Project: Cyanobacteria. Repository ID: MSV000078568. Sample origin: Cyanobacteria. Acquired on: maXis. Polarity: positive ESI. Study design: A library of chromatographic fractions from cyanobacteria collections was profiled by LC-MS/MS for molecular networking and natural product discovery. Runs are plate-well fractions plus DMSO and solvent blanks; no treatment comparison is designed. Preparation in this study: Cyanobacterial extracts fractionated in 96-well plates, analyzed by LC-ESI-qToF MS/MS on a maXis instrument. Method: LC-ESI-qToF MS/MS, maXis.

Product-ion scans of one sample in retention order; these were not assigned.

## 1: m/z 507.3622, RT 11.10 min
strong (>30%): 235.130 256.294 306.894 371.149 380.776 441.302 442.301 505.381 505.803
medium (5-30%): 148.083 167.057 177.109 200.001 226.251 236.131 256.264 270.323 296.891 321.276 333.222 439.158 444.310 464.519 464.974 483.818 485.830 504.502 505.505

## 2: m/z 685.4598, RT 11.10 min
strong (>30%): 153.092 158.933 158.967 159.970 181.075 201.084 201.132 226.950 237.933 248.122 274.143 329.223 363.207 374.163 438.499 440.197 481.321 508.367 510.366 518.319 615.462 618.727 619.351 620.318 649.839 664.452 682.679 683.421

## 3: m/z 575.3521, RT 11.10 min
strong (>30%): 507.342 508.345
medium (5-30%): 95.088 201.089 226.955 233.916 248.100 254.289 256.264 264.075 287.127 290.143 303.083 325.219 340.216 402.301 437.387 442.309 464.077 470.320 481.326 486.303 536.401 572.467 572.569 573.400 573.602
weak (<5%): 477.347

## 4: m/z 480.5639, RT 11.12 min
strong (>30%): 129.132 131.128 177.087 191.109 226.953 228.230 242.280 243.283 256.258 257.263 257.313 268.801 277.827 287.238 316.662 348.274 441.298 442.294 477.325 478.340 478.374
medium (5-30%): 162.906 185.987 289.076 305.934 381.327 443.309 478.404

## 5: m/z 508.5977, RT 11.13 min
strong (>30%): 158.962 161.127 178.167 226.256 233.125 235.129 249.105 252.113 256.264 256.298 261.126 270.033 284.286 298.141 310.087 346.782 381.187 399.161 399.328 433.304 441.303 441.375 464.532 497.835 506.557
medium (5-30%): 225.066 282.304 402.313

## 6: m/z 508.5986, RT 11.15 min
strong (>30%): 168.847 184.895 206.101 217.229 226.265 227.095 240.271 256.276 256.303 272.311 302.819 308.337 369.301 379.917 381.339 391.885 441.297 442.300 444.160 465.166 467.337 474.307 476.290 492.741 505.387 505.820 506.385 506.556

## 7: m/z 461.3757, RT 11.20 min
strong (>30%): 158.964 192.110 221.115 226.954 227.949 233.114 276.228 444.344
medium (5-30%): 135.045 167.068 177.115 181.082 194.123 207.098 209.117 213.224 222.136 232.103 234.117 279.250 291.250 337.868 362.929 397.229 421.330 432.409 443.350 459.341

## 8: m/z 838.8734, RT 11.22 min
strong (>30%): 226.950 430.910 566.891 702.866
medium (5-30%): 158.965 175.133 199.158 227.947 229.963 242.923 273.212 294.944 336.983 362.921 391.150 460.859 461.359 498.909 503.519 567.886 576.381 634.874 636.790 700.667 701.495 770.848 792.299 801.440

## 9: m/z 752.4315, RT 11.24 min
strong (>30%): 709.382 710.386 712.372
medium (5-30%): 147.118 158.962 174.941 217.097 218.195 226.952 317.197 319.139 325.184 362.918 396.843 430.290 446.904 475.375 481.383 486.796 496.212 498.929 566.892 582.052 594.755 659.188 710.301 711.380 749.509

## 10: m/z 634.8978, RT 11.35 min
strong (>30%): 226.950 362.924 430.914
medium (5-30%): 130.156 158.962 176.076 176.101 194.065 213.165 227.045 262.147 282.318 292.161 294.931 358.262 363.930 364.931 430.988 431.916 466.529 495.100 498.900 500.901 547.328 572.426 592.416 598.927 631.435

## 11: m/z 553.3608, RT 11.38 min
strong (>30%): 497.278
medium (5-30%): 158.963 340.345 363.291 386.167 441.215 498.283 499.284 500.286 550.380 550.620 551.389 551.628
weak (<5%): 136.106 173.116 187.149 217.127 268.306 275.147 296.165 305.204 312.282 385.146 486.374 493.750 508.542 515.316 538.285

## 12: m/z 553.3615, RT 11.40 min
strong (>30%): 497.280 498.283
medium (5-30%): 441.215 499.284 550.621
weak (<5%): 116.047 244.079 261.025 277.908 362.923 375.220 385.152 389.260 405.194 416.287 442.322 447.322 482.542 485.362 489.215 496.927 497.411 515.289 516.528 538.317 550.385 551.368 551.669

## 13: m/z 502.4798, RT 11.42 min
strong (>30%): 195.060 223.093 226.952 320.861 324.323 378.334 379.344 456.457 457.465 484.452 500.512
medium (5-30%): 128.058 158.961 161.132 184.891 192.140 209.080 227.950 235.091 236.095 250.177 332.331 347.337 360.359 362.928 380.345 474.464 485.458

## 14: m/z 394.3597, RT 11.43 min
strong (>30%): 121.101 134.094 134.133 158.963 160.983 170.104 171.113 178.986 180.986 183.121 187.116 188.903 226.950 283.319 323.241 385.131
medium (5-30%): 158.995 252.166 391.256

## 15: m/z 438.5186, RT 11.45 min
strong (>30%): 171.025 173.022 179.106 185.895 194.090 214.253 242.289 247.242 291.032 302.764 369.244 405.169 420.418 422.432 435.957 436.310 436.366
medium (5-30%): 371.161 395.330

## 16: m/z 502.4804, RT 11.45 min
strong (>30%): 135.117 160.968 173.126 187.154 209.072 223.095 226.952 227.955 231.108 246.185 260.201 293.168 320.867 332.320 346.336 362.919 374.345 374.374 378.336 379.332 397.938 452.425 456.451 466.439 484.449 485.443 499.349 500.521

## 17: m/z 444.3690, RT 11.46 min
strong (>30%): 107.963 127.143 137.069 216.904 226.948 238.907 242.925 243.931 243.967 262.881 285.816 306.898 334.313 376.945 403.299 421.306 427.343 441.299 441.515 442.306
medium (5-30%): 404.300

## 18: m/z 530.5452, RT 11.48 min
strong (>30%): 226.948 528.555
medium (5-30%): 90.971 105.065 144.087 146.104 158.959 174.128 186.893 194.026 233.107 234.157 238.117 293.209 305.166 325.166 411.694 414.793 421.288 437.316 462.788 467.807 483.340 486.348 527.569 528.433 528.473 528.786

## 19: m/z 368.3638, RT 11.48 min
strong (>30%): 282.315 283.323 326.340
medium (5-30%): 101.056 158.967 252.877 282.100 284.328 291.110 301.166 308.332 310.338 312.321 327.345 328.345

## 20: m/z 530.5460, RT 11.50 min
strong (>30%): 226.950
medium (5-30%): 158.963 165.090 171.116 219.102 227.958 362.915 436.306 443.097 461.354 465.005 483.338 484.343 489.324 524.823 528.401 528.547
weak (<5%): 123.053 199.150 239.184 260.738 291.066 301.204 424.800 452.002 453.739 501.734 514.512

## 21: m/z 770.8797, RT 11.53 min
strong (>30%): 158.963 226.950 362.924 430.915 498.903
medium (5-30%): 156.176 159.962 184.898 215.175 223.112 227.951 230.933 263.122 294.942 363.245 377.242 384.210 389.082 447.902 499.899 519.299 540.711 566.887 568.900 599.073 634.871 704.497 737.421

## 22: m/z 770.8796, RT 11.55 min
strong (>30%): 226.947 362.924 430.908 498.903 566.887 634.874
medium (5-30%): 158.963 177.116 193.120 242.926 265.960 321.133 362.361 431.913 439.270 499.897 567.891 589.388 607.466 621.363 635.881 636.877 660.726 699.497 702.852 762.761 767.717 768.696

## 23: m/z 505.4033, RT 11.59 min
strong (>30%): 219.097 220.107 235.134 256.264 269.309 270.312 284.291 320.865 373.154 502.347 502.381 502.463 503.457
medium (5-30%): 127.057 144.135 173.134 177.084 184.892 223.092 263.163 298.855 369.162 408.383 456.454 471.117 502.528 503.349 503.397

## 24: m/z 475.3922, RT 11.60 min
strong (>30%): 233.113
medium (5-30%): 172.114 181.082 192.108 200.949 221.112 224.100 234.113 288.236 289.244 290.252 457.362 458.366 473.098 473.348 473.399 473.490
weak (<5%): 117.121 122.878 142.032 180.071 203.101 261.135 358.336 434.298 447.416 472.332 472.476

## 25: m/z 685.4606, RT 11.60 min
strong (>30%): 137.060 164.043 183.010 219.130 224.055 226.947 227.143 237.165 243.938 267.133 301.230 303.151 315.214 335.200 357.211 362.929 407.285 430.926 459.222 485.341 521.585 547.375 621.456 660.778 661.671 681.072 682.538 683.433

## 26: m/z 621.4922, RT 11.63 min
strong (>30%): 123.117 138.027 156.037 169.054 211.054 212.063 226.949 230.038 240.241 282.315 295.148 296.167 309.167 311.289 323.182 334.247 374.213 406.307 407.273 408.291 420.785 478.354 491.337 520.581 523.611 603.458 604.464 619.430

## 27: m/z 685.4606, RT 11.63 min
strong (>30%): 207.097 226.946 430.906 621.478 642.370
medium (5-30%): 158.964 166.122 175.106 211.051 224.875 225.069 235.127 262.182 271.008 323.198 379.917 388.355 395.182 439.241 501.331 514.284 566.914 606.872 616.313 622.447 647.506 649.107 683.580

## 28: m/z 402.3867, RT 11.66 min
strong (>30%): 132.077 150.090 399.300 400.311
medium (5-30%): 103.051 106.075 115.903 188.982 216.921 226.948 266.971 268.951 301.210 332.964 341.307 359.332 378.960 400.191 400.351

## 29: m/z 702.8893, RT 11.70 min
strong (>30%): 158.961 226.949 362.926 430.914
medium (5-30%): 227.254 235.154 274.144 275.158 277.184 279.169 289.103 345.158 347.160 347.255 376.210 431.912 448.314 488.289 489.292 490.380 498.899 498.964 534.006 566.887 591.419 661.397 700.459 700.665

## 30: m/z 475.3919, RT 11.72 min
strong (>30%): 233.113
medium (5-30%): 181.080 192.115 221.115 226.950 234.113 347.247 457.366 458.367 472.486 473.362
weak (<5%): 158.964 205.108 219.045 261.148 265.185 277.217 303.263 304.188 307.251 317.249 319.967 413.317 430.396 441.178 459.381 472.117 473.100

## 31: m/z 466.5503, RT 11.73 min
strong (>30%): 226.951 240.277 296.054 423.851
medium (5-30%): 191.062 241.266 311.311 355.344 412.876 430.284 450.326 463.296

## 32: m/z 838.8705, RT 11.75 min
strong (>30%): 226.950 430.903 634.865
medium (5-30%): 158.958 167.054 227.947 228.960 256.958 269.016 294.940 335.139 336.098 339.280 362.921 406.230 418.842 431.917 498.893 505.036 514.329 566.890 624.815 702.856 703.865 704.866 770.847 771.884 795.508

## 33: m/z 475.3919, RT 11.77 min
strong (>30%): 226.951 233.113 343.299 347.253 375.283 376.286 431.338 457.365 458.377 459.376 472.345 472.484 473.097 473.491
medium (5-30%): 105.024 128.148 174.118 200.950 221.119 234.089 249.070 286.685 344.298 375.326 449.331 456.417 457.421 473.173

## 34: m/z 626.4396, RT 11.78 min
strong (>30%): 158.962 167.068 207.020 226.947 229.137 233.146 257.150 261.146 268.299 273.143 289.238 309.201 312.291 340.350 341.370 352.897 362.940 420.928 468.435 476.052 520.578 522.783 527.394 558.445 573.398 613.283 623.490 624.637

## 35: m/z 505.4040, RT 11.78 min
strong (>30%): 242.284 256.263 284.295 285.293 431.901 502.497
medium (5-30%): 158.962 167.071 173.084 177.087 184.888 186.882 216.171 252.875 254.870 256.300 294.321 367.086 371.167 378.339 379.371 426.882 439.158 464.360 492.030 502.454 503.411 503.457

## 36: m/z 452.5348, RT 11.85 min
strong (>30%): 187.034
medium (5-30%): 180.980 188.033 226.945 229.272 261.015 320.870 342.179 352.818 353.022 370.813 384.923 385.178 386.988 393.022 400.953 407.368 413.274 416.385 417.386 450.466 450.745 450.843 450.941

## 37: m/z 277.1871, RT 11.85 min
strong (>30%): 65.884 153.953 196.010 207.103 212.013 212.047 237.132 254.061 256.060 267.059 275.133 275.160 275.232

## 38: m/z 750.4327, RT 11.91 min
strong (>30%): 709.379 710.387 711.385
medium (5-30%): 83.933 225.267 226.952 227.957 243.945 294.935 298.904 362.920 382.312 385.689 430.913 446.886 447.902 494.564 498.901 583.884 614.813 678.593 679.605 693.345 709.456 712.382 747.595 747.845 748.856

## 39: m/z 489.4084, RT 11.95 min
strong (>30%): 123.040 180.077 192.109 221.113 226.946 233.108 302.255 303.261 471.376 472.382
medium (5-30%): 158.961 181.080 181.120 191.102 217.083 217.112 223.166 276.162 277.178 286.820 323.360 361.215 402.805 413.274 421.308 439.759 447.385 482.213

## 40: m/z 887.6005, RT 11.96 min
strong (>30%): 163.109 226.954 301.222 362.927 522.603 800.883 883.574 884.598 885.686 885.757
medium (5-30%): 158.959 216.919 252.879 260.876 294.940 340.849 382.422 457.401 485.330 489.131 494.562 495.560 515.247 533.249 566.916 753.474 828.554 884.746

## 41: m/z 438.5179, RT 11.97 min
strong (>30%): 98.030 100.080 158.967 172.115 193.121 226.952 242.279 284.295 285.296 286.315 302.170 320.888 344.264 351.287 360.316 369.001 371.158 372.164 372.246 379.912 403.401 407.465 435.314 436.394

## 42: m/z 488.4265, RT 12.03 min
strong (>30%): 233.113 240.267 460.415 461.413
medium (5-30%): 119.083 142.047 144.104 145.102 175.110 181.092 187.110 195.095 205.121 205.151 221.113 223.094 226.948 232.166 234.115 236.170 241.280 248.162 249.152 264.157 264.269 346.316 470.376 471.384

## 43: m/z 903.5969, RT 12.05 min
strong (>30%): 226.949 575.266 661.300
medium (5-30%): 294.939 362.924 394.401 419.226 430.912 473.234 489.233 494.561 498.894 508.546 515.245 516.243 520.246 547.263 548.275 560.035 566.883 576.271 577.267 601.276 662.298 663.305 702.863 770.846 871.548

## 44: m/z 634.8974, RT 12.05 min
strong (>30%): 226.950 362.923 430.911
medium (5-30%): 91.976 123.113 158.963 233.103 235.136 294.936 296.195 296.329 307.188 364.924 404.916 432.924 464.133 498.897 499.912 505.346 518.840 567.880 631.410 631.516 632.112 632.435 632.480 632.540 633.105

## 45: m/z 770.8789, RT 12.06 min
strong (>30%): 226.950 430.912 498.899 566.881
medium (5-30%): 146.113 158.961 201.083 233.110 244.919 263.157 294.946 295.114 337.223 346.160 362.919 418.021 431.926 497.209 499.947 515.242 567.896 634.873 635.885 700.660 703.862 704.888 707.489 768.616

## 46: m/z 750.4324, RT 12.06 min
strong (>30%): 709.379 710.382 711.380
medium (5-30%): 50.007 132.992 158.971 202.863 226.951 230.975 314.282 323.194 331.219 362.924 397.893 456.846 465.244 486.364 495.562 498.901 583.483 615.473 684.418 697.350 712.380 727.390 746.837 747.848 748.849

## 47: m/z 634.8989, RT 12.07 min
strong (>30%): 226.950 362.924 430.911
medium (5-30%): 158.961 159.962 227.950 294.939 364.931 431.918 432.943 435.822 497.160 498.899 499.903 505.341 560.529 566.881 592.423 631.423 632.122 633.109
weak (<5%): 103.014 240.265 287.237 382.318 433.917 501.909 588.928

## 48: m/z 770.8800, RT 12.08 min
strong (>30%): 158.962 226.948 430.914 498.896
medium (5-30%): 167.065 228.954 294.942 362.922 362.978 473.074 495.553 500.921 566.879 567.899 588.778 633.768 634.872 635.929 636.888 664.666 700.607 701.646 702.866 709.804 750.649 757.355 766.561 768.579

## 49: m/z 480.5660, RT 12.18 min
strong (>30%): 107.965 143.116 146.118 158.972 240.047 242.279 243.942 256.301 313.183 331.263 416.964 422.432 422.919 438.345 441.288 478.453 478.498 478.544

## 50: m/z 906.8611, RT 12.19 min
strong (>30%): 226.948 634.873 661.303 903.565 904.564
medium (5-30%): 158.961 362.924 430.910 460.220 494.561 498.902 515.241 516.244 520.243 531.246 548.271 549.279 566.893 575.263 576.267 591.258 592.257 593.266 662.311 702.869 703.861 770.849 838.852

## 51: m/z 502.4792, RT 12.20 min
strong (>30%): 226.951 332.328 334.347 484.448 500.516
medium (5-30%): 108.081 119.083 122.060 142.078 158.964 161.133 162.097 163.152 175.147 218.149 218.187 254.280 266.308 296.326 360.358 362.400 362.929 375.200 470.431 471.434 474.463 484.318 485.451
